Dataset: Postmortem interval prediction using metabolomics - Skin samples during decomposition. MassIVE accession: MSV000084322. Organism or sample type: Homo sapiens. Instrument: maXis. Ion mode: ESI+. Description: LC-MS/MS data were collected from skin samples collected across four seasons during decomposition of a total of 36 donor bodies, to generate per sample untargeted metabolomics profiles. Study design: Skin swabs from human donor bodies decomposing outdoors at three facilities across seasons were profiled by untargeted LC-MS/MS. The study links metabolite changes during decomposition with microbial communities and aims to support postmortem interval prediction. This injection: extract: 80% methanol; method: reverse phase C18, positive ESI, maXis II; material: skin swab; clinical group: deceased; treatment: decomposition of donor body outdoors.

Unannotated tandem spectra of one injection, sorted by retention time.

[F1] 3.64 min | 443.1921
[98.9899 4]
[103.0438 2]
[128.0740 3]
[145.1071 4]
[155.0947 3]
[163.1126 2]
[179.0655 3]
[197.0660 4]
[210.1564 3]
[211.1086 3]
[233.0286 3]
[233.0858 100]
[233.1391 3]
[234.0515 4]
[234.0876 12]
[235.1376 4]
[241.1102 2]
[251.1072 9]
[270.9227 4]
[289.0894 3]
[311.1564 3]
[365.1703 2]
[379.0501 3]
[391.1347 2]
[400.9265 3]
[441.1467 4]
[441.2000 11]
[441.2471 3]

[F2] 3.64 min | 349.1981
[89.0569 9]
[98.9855 8]
[141.0942 15]
[151.0315 9]
[163.1110 11]
[181.0498 10]
[187.0934 9]
[189.0139 9]
[199.1169 8]
[207.0956 8]
[209.1271 7]
[219.0625 7]
[234.9026 9]
[235.0367 7]
[241.0221 10]
[252.9158 7]
[268.0663 10]
[274.8971 8]
[290.1715 9]
[315.1895 7]
[318.1095 7]
[327.2021 14]
[329.1859 7]
[330.2430 9]
[347.1335 7]
[347.1883 31]
[347.2200 12]
[349.1945 100]

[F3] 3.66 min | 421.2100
[80.9736 7]
[89.0339 13]
[98.9840 100]
[100.9886 7]
[105.0312 9]
[116.9951 12]
[131.0625 12]
[149.0604 6]
[171.0894 6]
[173.0475 13]
[180.9849 9]
[200.1306 7]
[205.0825 14]
[211.0930 36]
[233.0797 11]
[234.0222 6]
[235.1226 8]
[245.1521 9]
[247.0471 7]
[247.0802 8]
[265.1281 9]
[266.0847 8]
[275.1511 6]
[338.0941 8]
[385.1136 9]
[402.2281 6]
[419.2109 9]
[421.2048 24]

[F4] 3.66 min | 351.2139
[109.0270 13]
[142.0447 10]
[149.0971 10]
[153.0847 11]
[171.1239 13]
[177.0476 11]
[185.0943 12]
[185.1255 13]
[195.0755 11]
[195.0952 14]
[205.1319 12]
[211.1401 18]
[227.1989 10]
[236.9548 10]
[243.1869 12]
[249.1215 12]
[274.0825 18]
[293.1823 12]
[296.1124 11]
[297.0946 12]
[308.0819 12]
[333.1608 11]
[333.1962 25]
[335.1313 12]
[337.1487 16]
[341.9529 10]
[349.1054 15]
[349.2007 100]

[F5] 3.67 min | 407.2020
[92.0540 7]
[125.1005 6]
[127.0740 7]
[149.0571 8]
[169.0729 8]
[179.0710 8]
[179.0996 6]
[195.0984 6]
[199.1092 7]
[215.1192 13]
[217.1160 7]
[225.1440 8]
[249.0810 13]
[251.1305 17]
[259.1761 6]
[263.0821 11]
[264.0955 7]
[265.1380 6]
[274.8279 6]
[285.0044 8]
[290.1120 6]
[293.1115 8]
[387.2001 7]
[391.2447 9]
[405.1797 19]
[405.2010 16]
[405.2913 6]
[407.2039 100]

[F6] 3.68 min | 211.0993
[83.0547 6]
[95.0406 3]
[98.9608 5]
[98.9841 82]
[99.0451 4]
[105.0315 27]
[106.0083 4]
[106.0367 5]
[111.1145 5]
[116.9885 10]
[135.0559 2]
[139.0780 4]
[149.0082 5]
[149.0232 5]
[149.0606 100]
[150.0417 8]
[150.0670 16]
[161.9783 5]
[163.1090 3]
[164.1078 4]
[169.1187 6]
[178.0598 6]
[181.1221 5]
[182.1357 5]
[193.0733 4]
[193.1219 23]
[195.1429 4]

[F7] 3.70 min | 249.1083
[99.0789 5]
[101.0505 4]
[107.0403 3]
[135.1141 3]
[177.0078 4]
[191.0947 4]
[203.1519 3]
[207.0783 5]
[213.1300 4]
[220.0891 4]
[221.1712 5]
[225.9633 3]
[231.0392 5]
[233.1262 3]
[242.2914 2]
[249.1100 100]

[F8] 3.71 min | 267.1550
[105.0343 9]
[109.0320 10]
[125.0667 10]
[155.1107 12]
[165.1271 12]
[167.0757 11]
[167.1507 7]
[171.1198 8]
[183.1028 7]
[196.9777 3]
[227.0284 6]
[231.0514 7]
[231.1940 9]
[250.1201 5]
[251.1316 10]
[253.1160 7]
[253.8527 3]
[265.1339 11]
[267.1533 100]

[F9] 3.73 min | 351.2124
[93.0736 3]
[101.0597 1]
[133.0178 1]
[137.0996 1]
[151.0941 2]
[153.0527 1]
[195.0995 2]
[205.1250 1]
[207.0969 1]
[209.0679 1]
[213.1118 2]
[215.0242 1]
[216.9118 1]
[217.1003 2]
[232.0974 1]
[255.0371 1]
[285.0673 1]
[287.0202 2]
[305.1747 2]
[307.0834 1]
[313.1894 2]
[319.1377 1]
[327.0522 1]
[333.1465 1]
[333.3075 1]
[347.1401 1]
[349.1804 12]
[351.2124 100]

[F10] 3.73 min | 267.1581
[81.0730 7]
[107.0524 8]
[108.9540 11]
[133.0870 6]
[139.0359 14]
[149.1289 10]
[157.0684 7]
[166.0423 8]
[168.9741 5]
[169.1274 11]
[183.9626 7]
[196.1673 4]
[203.0901 8]
[209.0267 10]
[209.1118 10]
[213.1188 11]
[215.0119 9]
[233.0341 11]
[249.1638 7]
[256.0270 3]
[267.1556 100]

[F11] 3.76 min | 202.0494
[87.0359 8]
[99.0427 15]
[162.0401 14]
[185.1116 13]
[202.0493 100]

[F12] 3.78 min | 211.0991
[95.0880 10]
[98.9865 15]
[99.0734 3]
[102.9702 6]
[105.0310 21]
[106.0301 6]
[117.0001 4]
[133.0640 5]
[149.0607 100]
[150.0590 10]
[153.0933 4]
[160.9700 2]
[164.0647 6]
[164.0987 4]
[164.1151 3]
[193.1142 4]
[209.0670 6]

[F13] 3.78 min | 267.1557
[95.0846 54]
[130.1248 58]
[149.0923 12]
[171.1104 69]
[177.1365 45]
[183.0984 46]
[183.1414 72]
[191.0482 38]
[205.0141 44]
[207.1401 100]
[213.9279 39]
[249.1820 37]
[251.1229 72]
[262.0921 24]
[264.1266 13]

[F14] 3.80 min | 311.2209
[107.0889 41]
[125.1011 28]
[126.1018 33]
[127.0739 39]
[127.1148 40]
[150.0834 30]
[157.0925 29]
[167.0715 30]
[169.1254 53]
[175.1247 27]
[175.1503 30]
[181.1227 28]
[183.0904 48]
[209.1202 65]
[211.1706 100]
[212.1819 38]
[216.0320 34]
[225.0868 32]
[249.1395 30]
[253.1862 27]
[265.1832 27]
[275.1941 65]
[276.2050 38]
[285.0584 32]
[292.2013 32]
[293.1859 52]
[293.2133 70]
[309.2010 58]

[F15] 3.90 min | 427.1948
[133.0835 10]
[136.0586 8]
[199.1317 22]
[208.8771 9]
[215.1167 10]
[217.0859 14]
[222.0182 8]
[227.1223 8]
[231.1292 12]
[233.0709 15]
[235.1311 9]
[249.1350 9]
[252.1659 11]
[256.1412 12]
[265.0797 10]
[265.1463 8]
[266.1208 9]
[269.0627 8]
[304.1194 9]
[328.1226 10]
[344.2622 12]
[367.8306 9]
[383.3678 8]
[391.1599 8]
[391.1994 8]
[411.1924 19]
[425.1328 14]
[425.2108 100]

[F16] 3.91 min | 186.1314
[75.0288 17]
[141.0714 18]
[148.9726 10]
[151.0563 21]
[163.0936 20]
[163.1157 100]
[167.0123 10]
[167.1406 17]
[169.1134 15]
[181.1306 15]
[181.8987 5]
[182.1392 3]
[186.1283 38]

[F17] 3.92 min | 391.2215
[97.1042 26]
[149.0257 23]
[157.0900 23]
[172.0742 24]
[175.0969 29]
[176.0907 22]
[189.1129 25]
[213.1169 36]
[217.1018 18]
[217.1390 88]
[222.0407 21]
[224.1862 21]
[227.1297 27]
[231.0865 23]
[231.1161 39]
[233.0778 27]
[245.1398 43]
[248.1096 28]
[294.2059 24]
[304.2093 19]
[327.0953 23]
[334.9660 19]
[354.2404 21]
[355.2086 34]
[373.1809 41]
[373.2159 100]
[374.2151 30]
[389.1977 47]

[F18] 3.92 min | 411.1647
[93.0690 14]
[159.1172 10]
[193.1278 9]
[203.0258 10]
[209.0790 11]
[209.1257 11]
[221.1564 13]
[234.0601 9]
[237.0723 14]
[240.0359 10]
[251.1378 16]
[252.1127 16]
[253.1361 11]
[257.0520 13]
[309.0673 9]
[309.2142 10]
[317.2547 11]
[339.2174 12]
[342.2295 13]
[351.1327 29]
[374.2202 9]
[376.2528 18]
[392.2598 10]
[393.2896 12]
[409.1664 22]
[409.2016 23]
[409.2475 23]
[411.1683 100]

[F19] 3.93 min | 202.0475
[97.9953 18]
[101.0615 18]
[159.0961 21]
[179.0007 25]
[202.0486 100]

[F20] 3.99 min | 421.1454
[81.0488 2]
[119.0921 1]
[141.1311 1]
[157.0785 2]
[173.1149 1]
[180.9990 2]
[181.0886 1]
[185.1153 2]
[190.0564 2]
[199.0550 1]
[199.1306 2]
[242.8090 1]
[245.1379 2]
[251.1292 2]
[253.0455 1]
[253.0693 2]
[269.1509 1]
[297.1770 1]
[307.1902 1]
[324.1281 1]
[333.0817 1]
[337.1947 1]
[344.1931 1]
[403.1641 1]
[419.1663 1]
[419.2114 6]
[419.2449 4]
[421.1451 100]

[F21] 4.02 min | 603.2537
[83.0415 2]
[93.0750 2]
[133.0947 2]
[143.0894 2]
[157.0959 2]
[163.0749 2]
[187.1023 2]
[213.1107 2]
[215.1181 2]
[223.1342 3]
[261.0445 2]
[261.0693 4]
[261.1073 18]
[262.1025 3]
[337.1026 2]
[338.1019 2]
[363.1562 2]
[364.9142 2]
[365.0150 4]
[365.1364 100]
[365.1956 5]
[365.9999 2]
[366.1349 20]
[367.1462 2]
[381.1159 2]
[395.2721 2]
[418.2513 2]
[461.1494 2]

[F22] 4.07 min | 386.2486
[99.0461 5]
[105.0243 9]
[149.0628 6]
[162.0632 5]
[163.1151 6]
[173.0987 5]
[181.0549 5]
[183.0997 6]
[196.0918 5]
[206.1243 6]
[207.0939 5]
[217.0852 5]
[227.0337 6]
[227.0672 4]
[229.0682 5]
[233.1971 6]
[245.1460 6]
[273.1444 5]
[291.1265 7]
[292.1600 4]
[297.1037 6]
[321.2038 5]
[351.1398 5]
[363.2584 10]
[384.1215 4]
[384.2101 6]
[384.3107 5]
[386.2488 100]

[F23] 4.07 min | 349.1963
[98.9597 4]
[123.0320 4]
[125.0929 3]
[197.1074 2]
[199.0833 4]
[209.0828 4]
[229.0969 3]
[251.1241 6]
[263.0769 5]
[274.1038 3]
[275.1244 4]
[291.1274 3]
[293.2151 4]
[313.2113 3]
[319.1026 2]
[347.1552 4]
[347.1888 2]
[347.2214 2]
[349.1989 100]

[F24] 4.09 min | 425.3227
[97.1004 5]
[145.0259 3]
[165.0884 5]
[170.1524 100]
[171.1537 5]
[177.1112 4]
[180.9945 5]
[193.1201 4]
[235.0161 5]
[237.1179 4]
[243.1826 6]
[260.1933 4]
[261.1176 5]
[267.1037 4]
[282.1927 7]
[307.0741 4]
[307.1715 4]
[311.0799 5]
[363.0529 3]
[391.1902 4]
[408.1632 4]
[408.2886 50]
[409.1911 4]
[409.2411 5]
[409.2947 14]
[410.3011 5]
[423.1975 4]
[423.2808 5]

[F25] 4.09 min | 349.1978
[120.9587 8]
[149.0633 11]
[151.0957 7]
[159.1173 12]
[163.0445 8]
[163.0732 10]
[167.1003 8]
[177.0474 7]
[185.0826 10]
[188.1136 8]
[189.0980 7]
[191.1085 9]
[207.0596 9]
[214.9831 10]
[239.1280 7]
[267.0853 7]
[279.1696 8]
[289.0862 7]
[292.1506 8]
[293.1666 8]
[293.2039 7]
[297.2017 7]
[305.0929 6]
[321.1245 7]
[325.1674 8]
[343.0753 6]
[347.1778 6]
[349.1969 100]

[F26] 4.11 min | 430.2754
[81.0310 3]
[101.0653 3]
[105.0310 3]
[163.0465 2]
[169.0884 2]
[183.0594 2]
[183.1124 4]
[187.1061 3]
[189.1148 5]
[196.9857 3]
[199.0981 3]
[217.1229 3]
[224.1414 3]
[227.1284 16]
[228.1349 3]
[233.1152 2]
[243.1196 5]
[245.1409 6]
[261.1003 4]
[262.1079 3]
[267.3273 3]
[310.1061 6]
[395.2092 3]
[413.2124 28]
[414.2206 8]
[415.1842 3]
[428.1944 4]
[430.2738 100]

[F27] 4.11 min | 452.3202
[105.0337 1]
[133.0874 1]
[170.1545 100]
[171.1573 9]
[177.1206 1]
[214.1822 1]
[326.2231 2]
[452.3220 40]

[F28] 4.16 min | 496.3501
[87.0447 1]
[132.0554 1]
[133.0887 1]
[170.1531 100]
[171.1555 11]
[177.1106 1]
[178.0912 1]
[193.0425 2]
[221.1162 1]
[227.0828 1]
[229.1198 1]
[250.9970 1]
[259.0936 8]
[260.0912 2]
[261.0038 1]
[261.1085 53]
[262.1194 1]
[266.1696 1]
[287.7109 1]
[302.2281 1]
[323.0854 1]
[370.2387 4]
[393.2179 1]
[415.0956 1]
[459.1401 2]
[463.3122 2]
[493.2853 1]
[496.3501 59]

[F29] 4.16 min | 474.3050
[101.0569 5]
[163.0537 4]
[169.1163 4]
[179.0763 6]
[191.0991 5]
[213.1171 4]
[215.1302 4]
[217.0657 4]
[233.0783 15]
[239.1324 4]
[257.1032 5]
[261.0807 6]
[261.1113 42]
[261.9199 4]
[262.0491 6]
[262.1131 16]
[295.1643 4]
[311.1847 5]
[321.1169 4]
[331.1397 5]
[388.0361 4]
[423.0733 4]
[457.2543 4]
[458.2208 5]
[458.2471 7]
[471.1346 4]
[471.2416 5]
[474.3018 100]

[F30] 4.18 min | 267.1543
[99.0463 12]
[109.0511 10]
[137.1283 8]
[151.1102 10]
[162.0625 10]
[171.1226 14]
[178.0892 14]
[182.0731 14]
[199.0301 15]
[207.1032 9]
[210.1877 16]
[223.1211 8]
[247.1473 9]
[249.2100 11]
[265.1409 12]
[265.2405 10]
[267.1540 100]

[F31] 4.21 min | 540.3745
[105.0702 7]
[131.0652 9]
[138.0626 10]
[170.1524 100]
[171.1575 12]
[175.0767 7]
[177.0529 11]
[177.0935 8]
[177.1151 8]
[190.9573 8]
[193.0464 15]
[213.1534 7]
[256.9809 10]
[261.1018 9]
[275.0866 11]
[313.1159 13]
[323.1135 11]
[327.9893 8]
[342.9311 11]
[351.1355 7]
[361.2502 8]
[375.1279 9]
[413.8791 9]
[507.4967 15]
[523.2156 9]
[538.2195 9]
[538.3411 9]
[540.3726 49]

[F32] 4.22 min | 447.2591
[143.1070 4]
[153.1302 4]
[193.0527 12]
[195.0462 4]
[226.0702 5]
[233.0794 6]
[237.0774 13]
[249.0973 4]
[249.1737 5]
[255.0932 4]
[259.0262 4]
[275.1107 5]
[293.2102 4]
[331.1026 4]
[331.1456 5]
[355.2051 4]
[359.0719 5]
[385.0588 7]
[385.1002 7]
[387.1163 5]
[388.0914 4]
[391.2125 5]
[412.2432 5]
[429.1197 8]
[429.1578 4]
[429.2572 8]
[445.2360 5]
[447.2539 100]

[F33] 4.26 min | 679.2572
[81.0340 3]
[91.0550 3]
[99.0311 4]
[105.0767 5]
[137.0926 5]
[181.0883 3]
[185.1348 5]
[209.1421 5]
[216.0804 3]
[219.1432 5]
[241.1427 4]
[337.0383 3]
[337.1057 71]
[337.2176 5]
[338.1121 17]
[349.1939 6]
[349.2463 3]
[365.0678 6]
[365.1354 100]
[366.1435 19]
[367.1415 8]
[377.2354 7]
[383.2060 3]
[463.2272 3]
[469.1664 4]
[481.2505 4]
[677.3451 4]
[677.3944 6]

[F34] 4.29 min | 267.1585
[107.0902 54]
[111.1189 100]
[119.0845 48]
[123.1105 52]
[161.1392 36]
[167.1091 47]
[185.1156 52]
[189.1281 25]
[245.0396 52]
[245.0629 22]
[249.1379 32]
[251.0735 71]

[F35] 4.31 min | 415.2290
[135.0768 20]
[149.0660 14]
[175.1082 14]
[177.1065 13]
[189.1100 16]
[199.1334 15]
[205.0990 21]
[209.0690 15]
[209.0980 16]
[210.0389 13]
[211.1692 14]
[213.1137 12]
[233.1000 14]
[235.1123 12]
[245.1327 16]
[259.0614 15]
[261.0565 15]
[261.0766 20]
[261.1080 100]
[267.1292 15]
[293.0844 20]
[333.1363 12]
[339.2180 15]
[351.2021 13]
[353.1299 15]
[357.1973 12]
[379.2038 14]
[413.2721 35]

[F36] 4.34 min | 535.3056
[126.0450 14]
[133.0858 16]
[136.0824 15]
[163.0673 18]
[170.0848 15]
[177.1177 24]
[211.1339 58]
[212.1010 17]
[237.1149 19]
[246.1416 20]
[257.1391 13]
[261.0967 15]
[289.1949 16]
[309.1768 17]
[314.0755 20]
[317.2182 25]
[325.2014 21]
[333.1454 28]
[337.1039 51]
[355.1599 14]
[393.2050 17]
[427.1882 14]
[445.2775 15]
[455.2057 15]
[516.2535 14]
[519.3200 16]
[533.2967 32]
[535.3058 100]

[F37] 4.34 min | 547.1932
[105.1065 3]
[133.0855 4]
[151.0736 3]
[151.1108 3]
[179.0068 3]
[205.1338 3]
[211.0724 3]
[219.0237 3]
[233.0734 15]
[243.1014 3]
[261.1095 4]
[303.1597 4]
[307.1276 4]
[307.1603 7]
[335.1761 3]
[337.0487 14]
[337.1033 100]
[338.1019 17]
[339.1071 5]
[359.2089 3]
[403.1946 3]
[407.1971 4]
[415.1993 4]
[431.2139 4]
[494.3115 3]
[504.2747 4]
[545.2598 5]
[545.3134 4]

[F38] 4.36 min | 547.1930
[105.0612 3]
[167.0319 3]
[179.0684 3]
[207.1438 3]
[217.1126 3]
[233.0766 22]
[254.1495 3]
[261.1143 13]
[265.0897 3]
[286.1268 3]
[293.2134 3]
[323.1797 3]
[329.1224 3]
[332.1696 3]
[335.1952 5]
[335.8557 4]
[337.1014 100]
[338.0186 5]
[338.0516 3]
[338.1124 15]
[339.1090 3]
[340.0295 3]
[355.0381 3]
[379.0487 3]
[410.2433 3]
[544.2394 4]
[544.3309 3]
[545.2830 6]

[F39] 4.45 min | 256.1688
[85.0869 18]
[98.9844 100]
[107.0856 17]
[123.0725 16]
[139.0542 14]
[163.0322 8]
[163.0729 31]
[174.1831 3]
[177.1275 15]
[181.1546 11]
[195.1369 27]
[227.0628 9]
[237.1068 11]
[238.1812 10]
[239.1300 23]

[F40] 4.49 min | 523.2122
[95.0895 6]
[143.0501 5]
[149.0205 5]
[217.1589 6]
[219.0237 9]
[225.0788 5]
[247.9856 8]
[261.1031 10]
[261.1361 12]
[277.1401 5]
[280.1717 6]
[338.1103 6]
[351.1768 10]
[403.1703 22]
[404.1752 7]
[455.5107 6]
[463.1877 27]
[464.2007 7]
[475.2314 6]
[475.2817 9]
[485.3207 7]
[501.4165 6]
[505.1155 6]
[512.2711 6]
[521.1786 8]
[521.2971 20]
[521.3474 16]
[523.2142 100]

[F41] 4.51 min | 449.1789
[98.0491 3]
[109.0847 2]
[139.0280 3]
[186.1182 2]
[203.1259 5]
[221.1382 2]
[227.1151 3]
[227.1338 3]
[233.0806 7]
[241.1258 2]
[245.1418 6]
[259.1514 5]
[260.1514 2]
[262.1415 2]
[293.1192 2]
[303.0993 2]
[307.1419 3]
[333.0914 10]
[334.0994 6]
[377.1147 2]
[411.2456 2]
[429.2445 4]
[429.2700 3]
[430.2599 4]
[433.2368 2]
[447.1761 3]
[447.2276 6]
[449.1782 100]

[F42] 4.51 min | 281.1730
[98.9821 27]
[111.0847 7]
[116.9940 5]
[125.0938 7]
[127.0808 8]
[129.0933 9]
[133.0815 10]
[133.1089 11]
[139.1136 9]
[145.0187 5]
[151.1140 5]
[153.1171 7]
[167.1011 8]
[167.1293 7]
[173.0145 5]
[190.9567 5]
[191.1775 7]
[193.0436 7]
[239.1526 9]
[245.0487 5]
[247.2449 14]
[263.1235 7]
[263.1416 8]
[263.1743 5]
[265.1532 7]
[265.2530 6]
[279.1511 6]
[281.1738 100]

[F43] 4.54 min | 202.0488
[99.0797 5]
[107.0847 11]
[155.0695 9]
[167.0571 13]
[202.0485 100]

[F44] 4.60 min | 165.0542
[105.0269 5]
[121.0299 15]
[121.0950 2]
[165.0578 100]

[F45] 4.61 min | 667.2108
[81.0328 1]
[223.1020 2]
[279.1580 1]
[301.1546 2]
[326.2311 2]
[335.1599 1]
[337.0297 2]
[337.1035 43]
[338.0542 2]
[338.1121 10]
[339.1209 2]
[349.1453 1]
[350.1015 2]
[352.9352 2]
[352.9995 2]
[353.0987 100]
[354.0938 14]
[354.2274 1]
[355.1072 3]
[391.1808 2]
[394.1179 1]
[429.1931 1]
[485.2096 1]
[635.3388 1]
[665.2638 2]
[665.3618 2]
[665.3957 1]
[665.4698 1]

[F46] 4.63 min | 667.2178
[83.0386 3]
[93.0653 4]
[121.0547 4]
[165.0933 3]
[201.1264 3]
[211.1412 3]
[240.2224 4]
[255.0841 3]
[287.1060 3]
[326.2316 14]
[335.1703 4]
[337.1027 45]
[338.0947 15]
[339.1832 4]
[351.2060 5]
[353.0976 100]
[353.9918 3]
[354.0622 4]
[354.0966 23]
[355.0721 4]
[355.0943 4]
[356.1554 4]
[365.1413 5]
[366.1108 3]
[423.1543 3]
[511.3030 3]
[536.2835 3]
[665.3165 5]

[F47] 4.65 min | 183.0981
[98.9734 67]
[154.9907 56]
[159.9722 73]
[165.0819 98]
[165.1009 100]
[166.0949 83]
[177.9566 71]
[177.9866 80]

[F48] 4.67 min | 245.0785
[94.0398 89]
[105.0242 100]
[176.0717 77]
[203.0337 94]
[204.0594 74]
[226.1928 89]
[227.1920 26]

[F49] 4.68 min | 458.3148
[116.0493 56]
[123.0771 45]
[125.1003 50]
[165.1332 57]
[167.0312 67]
[171.1025 56]
[183.0933 52]
[227.1440 43]
[231.0928 43]
[233.0685 86]
[234.0915 100]
[237.1489 43]
[243.1126 44]
[245.1419 76]
[249.1402 69]
[251.1822 56]
[286.2237 41]
[317.1109 44]
[351.1768 49]
[416.3254 48]
[421.1755 49]
[423.2628 49]
[434.0437 59]
[435.1267 41]
[443.1999 41]
[456.1763 71]
[456.2168 47]
[456.2883 55]

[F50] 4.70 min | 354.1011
[91.9803 3]
[149.0695 7]
[165.0828 7]
[233.0751 6]
[250.0657 5]
[252.1968 8]
[265.1755 7]
[275.1891 4]
[279.1757 2]
[296.2266 5]
[296.9848 6]
[298.0949 9]
[299.1088 6]
[305.2610 3]
[320.1419 2]
[321.1726 5]
[327.1721 6]
[334.1577 3]
[335.1833 7]
[335.2415 2]
[352.0529 7]
[352.3958 2]
[354.1030 100]

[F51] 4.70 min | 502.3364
[135.0774 5]
[139.1026 4]
[163.0645 3]
[199.1592 6]
[216.1483 4]
[217.1015 7]
[225.1110 3]
[235.1196 4]
[238.0771 3]
[247.1669 4]
[261.1090 11]
[262.0957 3]
[265.1361 4]
[287.1434 4]
[295.0333 5]
[340.2334 5]
[345.1341 4]
[345.2375 5]
[351.0933 4]
[372.9809 4]
[374.3013 4]
[396.2140 5]
[417.1633 4]
[437.3606 4]
[485.2529 3]
[488.2473 5]
[499.3249 4]
[502.3321 100]
